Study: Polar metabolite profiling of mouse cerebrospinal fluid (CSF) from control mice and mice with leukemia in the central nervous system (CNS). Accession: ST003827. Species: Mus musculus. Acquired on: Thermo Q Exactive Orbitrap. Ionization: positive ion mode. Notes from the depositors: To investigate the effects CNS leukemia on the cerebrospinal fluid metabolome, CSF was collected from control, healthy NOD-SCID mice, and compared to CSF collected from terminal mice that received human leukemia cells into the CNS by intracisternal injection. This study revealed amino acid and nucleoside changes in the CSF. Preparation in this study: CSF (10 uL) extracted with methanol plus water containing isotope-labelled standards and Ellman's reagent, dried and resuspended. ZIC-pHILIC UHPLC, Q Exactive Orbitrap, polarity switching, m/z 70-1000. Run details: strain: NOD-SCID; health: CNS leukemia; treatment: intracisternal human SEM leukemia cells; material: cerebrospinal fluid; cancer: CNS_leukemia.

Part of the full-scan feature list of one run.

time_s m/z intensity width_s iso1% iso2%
794 137.103 2.8e6 18 - -
823 175.119 4.9e7 19 6 -
823 185.127 4.3e7 21 - -
823 118.086 5.2e6 8 - -
825 113.107 9.4e6 303 - -
825 115.123 4.4e6 8 - -
825 83.060 2.8e6 93 - -
831 115.123 4.5e6 11 - -
833 88.076 3.0e6 300 - -
834 74.096 2.8e7 6 - -
838 74.096 3.0e7 23 - -
859 118.086 5.2e6 16 - -
859 115.123 4.3e6 89 - -
869 74.096 2.8e7 16 - -
888 74.096 2.8e7 23 - -
901 74.096 2.5e7 8 - -
904 88.076 3.0e6 174 - -
912 74.096 2.8e7 13 - -
914 118.086 5.4e6 37 - -
929 74.096 2.7e7 20 - -
940 74.096 2.8e7 23 - -
943 118.086 5.1e6 16 - -
955 74.096 2.2e7 7 - -
958 115.123 4.3e6 23 - -
960 74.096 2.5e7 46 - -
966 139.123 3.1e6 76 - -
989 164.103 3.2e6 55 - -
990 118.086 5.2e6 39 - -
990 115.123 4.2e6 34 - -
1000 115.123 3.7e6 11 - -
1012 118.086 4.8e6 11 - -
1012 135.076 3.8e6 24 6 -
1012 115.123 3.5e6 11 - -
1015 165.087 3.2e7 24 6 1
1021 234.076 2.9e6 19 8 -
1025 128.948 3.9e6 10 - -
1029 128.949 4.4e6 21 - -
1031 548.864 9.5e6 35 8 -
1031 358.891 5.8e6 40 - -
1031 694.845 3.3e6 35 - -
1032 464.881 1.3e7 38 7 -
1032 764.736 4.9e6 32 - -
1032 212.935 4.1e6 44 - -
1034 844.773 3.6e6 32 12 -
1036 570.845 1.5e7 35 8 5
1036 314.902 1.3e7 40 - -
1036 822.792 7.6e6 32 - -
1036 800.810 5.7e6 33 17 -
1036 354.894 5.1e6 38 - -
1036 742.755 3.4e6 30 - -
1036 853.791 2.9e6 25 17 -
1036 875.773 2.8e6 27 - -
1037 128.953 5.9e8 46 1 1
1037 234.917 1.8e8 43 - -
1037 274.909 1.6e8 40 - -
1037 340.881 9.3e7 40 4 2
1037 168.946 7.0e7 46 - -
1037 380.873 6.3e7 36 - -
1037 446.845 4.6e7 35 5 -
1037 318.899 3.7e7 40 - -
1037 402.881 3.0e7 38 - -
1037 486.837 2.8e7 35 - -
1037 424.863 2.8e7 36 4 -
1037 552.809 2.6e7 33 6 3
1037 486.863 1.6e7 36 - -
1037 208.938 1.6e7 44 2 1
1037 508.845 1.5e7 35 7 4
1037 296.917 1.4e7 41 5 2
1037 530.827 1.3e7 35 - -
1037 592.827 1.3e7 33 - -
1037 654.827 1.3e7 33 8 -
1037 676.809 1.2e7 33 - -
1037 252.928 1.1e7 41 - -
1037 614.809 1.0e7 35 - -
1037 592.801 1.0e7 33 6 10
1037 632.845 9.5e6 35 12 5
1037 698.791 9.3e6 32 11 -
1037 380.899 9.2e6 40 7 3
1037 716.828 8.4e6 35 13 -
1037 526.882 7.9e6 40 9 5
1037 738.810 7.2e6 33 - -
1037 720.773 6.2e6 32 - -
1037 782.773 5.7e6 32 11 8
1037 884.792 5.7e6 32 - -
1037 760.791 5.2e6 30 11 5
1037 826.737 3.8e6 30 - -
1037 105.042 3.4e6 35 - -
1040 636.791 1.0e7 33 9 5
1040 804.756 5.0e6 30 11 -
1042 658.773 1.0e7 33 9 -
1042 420.866 7.4e6 36 - -
1042 906.774 6.1e6 29 - -
1042 235.921 4.5e6 43 - -
1042 275.913 4.3e6 40 - -
1042 698.764 3.8e6 30 - -
1042 928.756 3.1e6 30 17 -
1044 128.957 3.4e6 40 - -
1044 780.800 2.8e6 27 - -
1045 128.949 4.2e6 29 - -
1045 128.949 4.0e6 24 - -
1050 610.863 3.0e6 38 - -
1055 122.081 2.8e6 21 - -
1058 462.819 4.0e6 21 6 8
1059 396.847 5.9e6 22 - -
1059 334.873 3.8e6 22 6 6
1059 128.949 2.8e6 10 - -
1061 356.855 7.6e6 22 5 7
1063 290.883 1.3e7 24 3 7
1064 250.891 1.7e7 24 2 7
1066 144.927 4.4e7 24 1 7
1066 184.920 6.5e6 24 - -
1072 74.096 1.0e7 16 - -
1072 160.901 3.9e6 19 - -
1075 74.096 1.0e7 5 - -
1075 118.086 3.6e6 10 - -
1085 74.096 1.1e7 7 - -
1088 74.096 1.2e7 8 - -
1088 118.086 4.7e6 16 - -
1105 74.096 1.3e7 11 - -
1108 74.096 1.0e7 7 - -
1108 128.953 8.0e6 11 - -
1120 118.086 4.9e6 18 - -
1121 115.123 3.0e6 31 - -
1129 128.953 5.8e6 15 - -
1134 74.096 1.1e7 7 - -
1136 118.086 4.8e6 15 - -
1136 115.123 2.8e6 13 - -
1146 115.123 2.8e6 10 - -
1151 74.096 1.1e7 8 - -
1151 118.086 4.8e6 8 - -
1152 115.123 2.9e6 30 - -
1174 74.096 1.2e7 30 - -
1174 118.086 4.7e6 25 - -
1184 118.086 4.7e6 13 - -
1192 74.096 1.1e7 8 - -
1205 118.086 4.7e6 34 - -
1216 128.953 7.5e6 7 - -
1218 74.096 1.1e7 34 - -
1233 118.086 4.7e6 18 - -
1236 74.096 9.8e6 7 - -
1249 118.086 4.5e6 10 - -
1257 74.096 9.6e6 8 - -
